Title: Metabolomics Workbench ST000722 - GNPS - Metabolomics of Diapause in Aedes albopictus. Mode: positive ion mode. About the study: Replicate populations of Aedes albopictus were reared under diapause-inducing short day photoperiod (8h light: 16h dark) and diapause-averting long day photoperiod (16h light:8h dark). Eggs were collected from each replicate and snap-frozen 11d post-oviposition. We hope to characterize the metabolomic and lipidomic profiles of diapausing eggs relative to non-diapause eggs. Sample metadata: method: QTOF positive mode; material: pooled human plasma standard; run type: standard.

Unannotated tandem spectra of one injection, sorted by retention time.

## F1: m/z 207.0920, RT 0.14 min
strong (>30%): 89.0574 148.1031 151.0197 165.9571 207.0956
medium (5-30%): 64.9759 124.0734 174.0640 189.1631

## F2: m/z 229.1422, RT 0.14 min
strong (>30%): 229.1430
medium (5-30%): 59.0638 123.1115 127.0844 129.0710 146.9114 150.0699 151.0761 155.1039 169.0863 176.1563 193.1546 211.0963 212.1239

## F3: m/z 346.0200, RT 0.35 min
strong (>30%): 214.0461 284.0149 302.0247
medium (5-30%): 115.1210 172.9841 194.0212 196.0361 240.0246 242.0047 256.0206 258.0341 285.9928 328.0035 328.9980

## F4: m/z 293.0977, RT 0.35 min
strong (>30%): 132.0629 160.0570
medium (5-30%): 114.0530 247.0871

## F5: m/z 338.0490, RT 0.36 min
strong (>30%): 177.0425 179.0393
medium (5-30%): 71.0377 88.0633 194.0690 196.0646 230.0457 232.0453 265.0967 285.0459 303.2159 321.2231 338.0489
weak (<5%): 283.0467

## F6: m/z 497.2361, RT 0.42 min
strong (>30%): 136.9397 218.9422 234.9163 300.9457 316.9194 398.9226 497.2345
medium (5-30%): 332.8939 414.8944

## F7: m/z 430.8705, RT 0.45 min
strong (>30%): 136.9400 234.9166 332.8938
medium (5-30%): 430.8687

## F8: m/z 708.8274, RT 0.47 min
strong (>30%): 234.9171 316.9197 332.8947 414.8981 512.8724 610.8483 708.8253
medium (5-30%): 136.9396 218.9413 430.8698 528.8497

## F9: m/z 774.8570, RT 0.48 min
strong (>30%): 316.9200 496.9013 578.9020 594.8776 774.8546
medium (5-30%): 136.9417 218.9415 234.9170 300.9443 332.8953 398.9275 414.8941 480.9219 676.8833

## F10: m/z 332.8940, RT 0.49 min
strong (>30%): 136.9391 234.9160 332.8935

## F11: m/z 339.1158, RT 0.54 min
strong (>30%): 209.0576 257.1494 278.9548
medium (5-30%): 129.0578 147.0665 158.9955 219.0202 241.1768 257.1046 281.1411 281.1645 294.9618 321.2408 322.1473

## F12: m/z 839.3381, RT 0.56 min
strong (>30%): 425.1362 453.1668
medium (5-30%): 839.3404

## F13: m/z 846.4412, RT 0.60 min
strong (>30%): 415.2101 432.2366
medium (5-30%): 119.0855 281.1377 846.4401

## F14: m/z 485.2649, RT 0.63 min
strong (>30%): 71.0620 485.2652
weak (<5%): 353.1515 425.1343 450.3396 450.3790 467.3673 468.3890

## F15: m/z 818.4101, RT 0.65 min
strong (>30%): 415.2101 432.2353 818.4113
medium (5-30%): 119.0854 387.1781 404.2051
weak (<5%): 281.1391

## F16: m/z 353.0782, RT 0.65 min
strong (>30%): 353.0794
weak (<5%): 74.0969 81.0714 119.0899 211.1012 221.0498 291.0281 293.0101 309.0452 317.2422 335.2152 335.2501 336.2108

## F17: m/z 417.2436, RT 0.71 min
strong (>30%): 119.0857 120.0891
medium (5-30%): 121.0922 135.0803 136.0831

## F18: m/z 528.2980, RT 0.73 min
strong (>30%): 119.0853 415.2110 528.2920
medium (5-30%): 114.0926 135.0803 281.1357 281.2481 327.2003 454.1728 457.3649 468.1355 475.3809 493.3828 511.3923

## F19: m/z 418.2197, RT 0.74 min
strong (>30%): 119.0856 120.0890 418.2191
medium (5-30%): 121.0931 135.0795
weak (<5%): 91.0572 133.0647 136.0854 137.0857 249.1117 267.1232 283.1435 284.1465 401.1855

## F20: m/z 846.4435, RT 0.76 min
strong (>30%): 415.2097 432.2366
medium (5-30%): 119.0855 281.1377 846.4391

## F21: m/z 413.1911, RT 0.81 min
strong (>30%): 133.0645 279.1198 413.1965
medium (5-30%): 135.0808 263.1226 263.1372 353.0277 395.1844 396.3009
weak (<5%): 105.0691 111.0435 119.0874 129.0543 395.3047

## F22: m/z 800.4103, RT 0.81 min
strong (>30%): 369.1826 386.2090 415.2099 800.4116
medium (5-30%): 119.0852 281.1382 313.1183 432.2367 449.1454

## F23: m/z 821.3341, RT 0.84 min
strong (>30%): 407.1822 437.1874 453.1667
medium (5-30%): 407.1398

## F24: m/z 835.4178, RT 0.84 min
strong (>30%): 421.2180 437.1900 835.4119

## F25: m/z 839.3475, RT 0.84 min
strong (>30%): 425.1479 453.1657 839.3505
medium (5-30%): 455.1681
weak (<5%): 454.1681

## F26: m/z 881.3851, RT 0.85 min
strong (>30%): 467.1830
medium (5-30%): 453.1650 881.3955

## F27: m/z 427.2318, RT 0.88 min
strong (>30%): 427.2343
medium (5-30%): 59.0626
weak (<5%): 119.0840 363.3271 364.3234 391.3069 391.3264 409.2414 409.3299

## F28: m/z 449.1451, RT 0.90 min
strong (>30%): 337.0243 393.0855 449.1483
medium (5-30%): 260.9936
weak (<5%): 431.3447

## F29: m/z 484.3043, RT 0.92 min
strong (>30%): 484.3033
medium (5-30%): 88.1132 403.3550 413.3401 431.3516 449.3615 467.3719
weak (<5%): 100.1125 279.2306 317.2500 331.2596 385.3385 389.3386 395.3361

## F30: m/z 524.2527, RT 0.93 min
strong (>30%): 451.1637
medium (5-30%): 331.1303 387.1930 395.1003 433.1542 507.2246 524.2530
weak (<5%): 377.0909
